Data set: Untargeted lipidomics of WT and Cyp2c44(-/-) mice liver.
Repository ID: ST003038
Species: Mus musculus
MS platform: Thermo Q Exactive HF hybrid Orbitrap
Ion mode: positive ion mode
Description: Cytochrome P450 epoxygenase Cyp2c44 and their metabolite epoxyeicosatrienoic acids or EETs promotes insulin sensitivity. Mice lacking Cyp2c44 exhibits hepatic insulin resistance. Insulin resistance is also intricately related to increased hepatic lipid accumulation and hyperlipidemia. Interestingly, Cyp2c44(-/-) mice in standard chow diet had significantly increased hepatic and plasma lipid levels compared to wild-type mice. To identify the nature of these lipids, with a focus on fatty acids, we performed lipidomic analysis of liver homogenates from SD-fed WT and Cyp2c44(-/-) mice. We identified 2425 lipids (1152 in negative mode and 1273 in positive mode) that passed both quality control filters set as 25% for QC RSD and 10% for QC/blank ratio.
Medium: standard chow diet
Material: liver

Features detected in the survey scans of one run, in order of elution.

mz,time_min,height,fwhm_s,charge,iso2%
613.4451,6.99,2.3e6,4,-,-
826.4972,6.99,1.7e6,3,-,-
526.4466,6.99,1.5e6,6,-,-
591.4616,7.01,6.4e6,4,1,-
666.4709,7.01,5.0e6,3,1,-
828.5069,7.01,4.8e6,5,1,-
844.5485,7.01,4.2e6,5,1,-
868.5343,7.01,4.1e6,8,1,-
415.3416,7.01,3.2e6,4,-,-
484.3624,7.01,3.2e6,6,-,-
433.3519,7.01,2.3e6,3,-,-
531.3831,7.01,2.1e6,4,1,-
407.3882,7.01,2.1e6,9,-,-
546.3523,7.01,1.9e6,10,-,-
440.3191,7.01,1.8e6,5,-,-
740.4890,7.01,1.5e6,11,-,-
579.3817,7.01,1.3e6,4,-,-
818.4956,7.01,1.1e6,3,-,-
636.4228,7.01,1.1e6,6,-,-
686.4407,7.02,3.7e6,4,1,-
339.2875,7.02,2.4e6,5,-,-
557.3988,7.02,2.3e6,4,-,-
924.5954,7.02,2.3e6,4,-,-
423.3084,7.02,2.2e6,6,-,-
756.4824,7.02,2.1e6,9,-,-
516.4611,7.02,2.1e6,8,-,-
497.4561,7.02,2.0e6,5,-,-
479.4446,7.02,1.7e6,8,-,-
474.3436,7.02,1.5e6,4,-,-
440.3359,7.03,8.0e6,4,1,-
452.3494,7.03,3.8e6,4,-,-
468.3672,7.03,2.9e6,5,-,-
930.5706,7.03,2.9e6,6,1,29
886.5529,7.03,2.7e6,7,1,-
517.4215,7.03,2.3e6,7,-,-
608.4290,7.03,1.7e6,4,-,-
536.3710,7.03,1.6e6,4,-,-
514.4833,7.03,1.4e6,4,-,-
445.2919,7.03,1.4e6,3,-,-
417.3353,7.03,1.3e6,3,-,-
378.3574,7.03,1.2e6,3,-,-
561.4493,7.03,1.0e6,9,-,-
452.3728,7.04,9.7e6,5,1,-
600.3996,7.04,9.2e6,4,1,-
512.4664,7.04,8.2e6,7,1,-
495.4401,7.04,6.3e6,5,1,-
502.4099,7.04,4.0e6,5,-,-
383.3148,7.04,2.5e6,5,-,-
493.4242,7.04,1.9e6,7,-,-
435.3461,7.04,1.6e6,7,-,-
500.3957,7.04,1.5e6,8,-,-
537.4867,7.04,1.3e6,7,-,-
486.3801,7.04,9.8e5,4,-,-
638.4635,7.06,8.9e6,10,1,-
872.5650,7.06,7.7e6,8,1,-
456.3675,7.06,7.5e6,4,1,-
906.5722,7.06,7.4e6,8,1,-
754.5037,7.06,7.0e6,4,1,-
470.4197,7.06,6.7e6,8,1,-
528.4252,7.06,5.0e6,6,1,-
524.4058,7.06,4.7e6,4,1,-
654.4583,7.06,4.4e6,10,1,-
404.3364,7.06,4.2e6,4,-,-
856.5325,7.06,4.2e6,4,1,-
624.4842,7.06,4.1e6,11,1,-
706.5004,7.06,4.0e6,4,1,-
794.5341,7.06,3.5e6,8,-,-
418.3524,7.06,3.5e6,4,-,-
556.4937,7.06,3.1e6,9,1,-
409.2924,7.06,2.9e6,4,-,-
512.3943,7.06,2.4e6,4,-,-
500.4668,7.06,2.3e6,15,-,-
605.4404,7.06,2.3e6,10,-,-
542.4779,7.06,2.3e6,10,-,-
365.3026,7.06,2.2e6,4,-,-
376.3195,7.06,2.1e6,5,-,-
457.3288,7.06,1.8e6,6,-,-
643.4192,7.06,1.7e6,12,-,-
760.4894,7.06,1.6e6,4,-,-
399.7856,7.06,1.6e6,4,-,-
237.0831,7.06,1.5e6,11,-,-
718.5033,7.06,1.5e6,3,-,-
650.4410,7.06,1.4e6,6,-,-
538.3860,7.06,1.3e6,9,-,-
628.5496,7.06,1.3e6,10,-,-
582.4741,7.06,1.2e6,8,-,-
595.4147,7.06,1.2e6,3,-,-
285.2211,7.06,1.2e6,10,-,-
414.3204,7.06,1.1e6,4,-,-
642.5308,7.06,1.1e6,16,-,-
664.5159,7.06,1.1e6,12,-,-
742.5039,7.06,1.1e6,6,-,-
409.4033,7.06,1.1e6,4,-,-
656.5462,7.06,1.1e6,12,-,-
442.4249,7.07,8.7e6,9,1,-
822.5284,7.07,7.3e6,9,1,-
864.5253,7.07,6.7e6,5,1,18
804.5124,7.07,6.2e6,5,1,-
391.7698,7.07,4.1e6,5,2,-
840.5391,7.07,4.1e6,4,1,-
284.2947,7.07,3.7e6,4,-,-
824.5422,7.07,3.6e6,8,1,-
589.4464,7.07,3.2e6,9,1,-
764.5229,7.07,2.5e6,5,-,-
832.5283,7.07,2.2e6,7,1,89
584.5246,7.07,2.1e6,26,-,-
890.5829,7.07,2.0e6,8,1,-
553.3650,7.07,1.7e6,8,-,-
758.5723,7.07,1.7e6,7,1,-
836.5007,7.07,1.5e6,6,-,-
425.8012,7.07,1.5e6,7,-,-
758.4981,7.07,1.4e6,7,-,-
656.5098,7.07,1.3e6,12,-,-
652.4439,7.07,1.3e6,10,-,-
532.3342,7.07,1.2e6,3,-,-
457.3519,7.07,1.1e6,5,-,-
772.5135,7.08,1.1e7,6,1,-
898.5814,7.08,8.2e6,6,1,26
811.5319,7.08,6.9e6,4,-,-
425.3984,7.08,6.7e6,9,1,-
746.4965,7.08,6.1e6,4,1,-
482.3235,7.08,6.1e6,7,1,-
490.4022,7.08,3.2e6,4,1,-
812.5091,7.08,3.1e6,10,1,-
778.5027,7.08,2.5e6,9,1,-
770.4973,7.08,2.2e6,5,-,-
888.5238,7.08,2.2e6,8,1,-
802.4994,7.08,2.2e6,7,1,-
839.5279,7.08,1.7e6,4,-,-
412.7935,7.08,1.7e6,4,-,-
530.4770,7.08,1.4e6,8,-,-
690.4704,7.08,1.4e6,3,-,-
594.4353,7.08,1.2e6,4,-,-
760.5858,7.08,1.1e6,5,-,-
310.3103,7.09,8.8e6,4,1,-
880.5739,7.09,7.3e6,5,1,-
794.4973,7.09,5.3e6,7,1,-
806.5323,7.09,4.0e6,4,1,-
300.2897,7.09,3.5e6,6,-,-
830.5180,7.09,3.4e6,4,1,-
876.5365,7.09,2.7e6,4,-,-
714.5320,7.09,2.7e6,7,1,-
608.4884,7.09,2.6e6,14,1,-
820.5109,7.09,2.5e6,5,-,-
660.5406,7.09,2.3e6,5,1,-
688.4582,7.09,2.1e6,4,-,-
437.3987,7.09,1.6e6,4,-,-
962.5608,7.09,1.6e6,7,-,-
928.5540,7.09,1.4e6,9,-,-
463.3784,7.09,1.4e6,5,-,-
467.4456,7.09,1.4e6,11,-,-
480.4032,7.09,1.4e6,3,-,-
544.4944,7.09,1.2e6,4,-,-
317.2112,7.09,1.2e6,5,-,-
664.4801,7.09,1.1e6,8,-,-
728.4854,7.09,1.1e6,6,-,-
882.5872,7.11,8.1e6,7,1,-
818.5884,7.11,5.8e6,9,1,-
413.3260,7.11,5.8e6,6,1,-
404.7778,7.11,5.6e6,3,2,-
351.2893,7.11,5.5e6,3,-,-
804.5774,7.11,5.4e6,8,1,26
573.4516,7.11,5.4e6,6,1,-
866.5900,7.11,4.6e6,8,1,-
784.5463,7.11,4.4e6,15,1,-
474.3783,7.11,4.1e6,11,1,-
407.3152,7.11,4.0e6,11,-,-
848.5801,7.11,3.8e6,7,-,-
896.5655,7.11,3.2e6,8,1,-
686.5571,7.11,3.2e6,6,1,-
622.5051,7.11,2.9e6,6,1,-
496.3390,7.11,2.8e6,9,-,-
526.4826,7.11,2.8e6,24,-,-
636.4484,7.11,2.8e6,13,1,-
466.3349,7.11,2.7e6,3,-,-
359.3156,7.11,2.5e6,3,-,-
738.4722,7.11,2.3e6,4,-,-
612.5206,7.11,2.0e6,10,1,-
521.4559,7.11,1.8e6,8,-,-
722.4758,7.11,1.8e6,3,-,-
704.4854,7.11,1.7e6,5,-,-
479.3335,7.11,1.7e6,13,-,-
614.5009,7.11,1.5e6,9,-,-
629.4415,7.11,1.4e6,10,-,-
562.4325,7.11,1.4e6,4,-,-
408.2225,7.11,1.4e6,12,-,-
670.4532,7.11,1.4e6,16,-,-
600.5197,7.11,1.3e6,11,-,-
509.4562,7.11,1.3e6,6,-,-
437.3246,7.11,1.3e6,14,-,-
468.4399,7.11,1.3e6,6,-,-
631.4194,7.11,1.2e6,4,-,-
818.5375,7.11,1.2e6,8,-,-
626.4985,7.11,1.2e6,11,-,-
267.1591,7.11,1.1e6,89,-,-
538.4822,7.11,1.1e6,6,-,-
712.6096,7.11,1.1e6,12,-,-
801.5831,7.11,1.1e6,4,-,-
455.2253,7.11,1.0e6,10,-,-
202.2162,7.12,7.0e6,92,1,-
